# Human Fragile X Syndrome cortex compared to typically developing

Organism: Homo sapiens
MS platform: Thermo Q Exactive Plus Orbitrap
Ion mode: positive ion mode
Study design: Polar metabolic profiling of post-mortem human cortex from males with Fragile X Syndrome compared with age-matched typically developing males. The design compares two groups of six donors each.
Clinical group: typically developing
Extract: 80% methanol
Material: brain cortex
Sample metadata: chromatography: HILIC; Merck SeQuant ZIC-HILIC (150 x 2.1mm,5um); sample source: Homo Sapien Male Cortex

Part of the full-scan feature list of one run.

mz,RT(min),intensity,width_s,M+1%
191.077,12.75,7.3e5,32,8
175.119,12.77,1.6e6,6,-
119.086,12.82,8.6e5,39,-
123.055,12.85,2.6e6,276,-
175.119,12.92,3.0e7,7,-
137.071,13.04,5.2e6,36,7
158.092,13.09,1.1e6,12,-
119.086,13.09,7.5e5,13,-
219.109,13.18,1.4e6,22,9
175.127,13.18,7.4e5,28,-
130.098,13.23,1.3e6,19,-
175.119,13.26,9.9e7,29,7
158.092,13.26,1.7e6,20,9
176.116,13.26,1.5e6,28,7
116.071,13.26,1.1e6,36,7
197.101,13.26,1.1e6,25,7
386.206,13.26,9.6e5,23,16
175.113,13.30,7.2e5,26,-
118.086,13.40,6.6e6,49,-
119.086,13.45,7.8e5,16,-
119.086,13.62,7.5e5,7,-
88.076,13.74,3.9e6,217,-
189.135,13.74,1.7e6,22,8
88.076,13.79,3.7e6,6,-
132.077,13.84,9.3e5,6,-
171.149,13.86,4.3e6,387,-
74.097,13.94,4.4e6,16,-
113.108,13.94,2.2e6,188,-
119.086,14.23,7.4e5,9,-
74.097,14.25,4.4e6,22,-
113.108,14.25,2.1e6,19,-
88.076,14.28,3.9e6,32,-
123.055,14.28,2.2e6,19,-
123.055,14.40,2.2e6,7,-
119.086,14.40,8.7e5,10,-
74.097,14.57,4.3e6,15,-
113.108,14.59,2.2e6,22,-
123.055,14.64,2.2e6,15,-
171.149,14.81,4.0e6,26,-
119.086,14.84,8.3e5,29,-
123.055,14.91,2.2e6,19,-
74.097,14.98,4.6e6,38,-
123.055,15.06,2.3e6,7,-
119.086,15.11,8.6e5,9,-
123.055,15.23,2.2e6,16,-
118.086,15.25,6.7e6,120,-
119.086,15.32,8.4e5,10,-
88.076,15.42,4.2e6,63,-
171.149,15.45,4.2e6,54,-
113.108,15.57,2.3e6,56,-
119.086,15.64,8.0e5,20,-
74.097,15.67,5.0e6,47,-
123.055,15.81,2.4e6,16,-
123.055,15.93,2.3e6,9,-
119.086,16.03,9.2e5,38,-
132.077,16.30,1.5e6,6,-
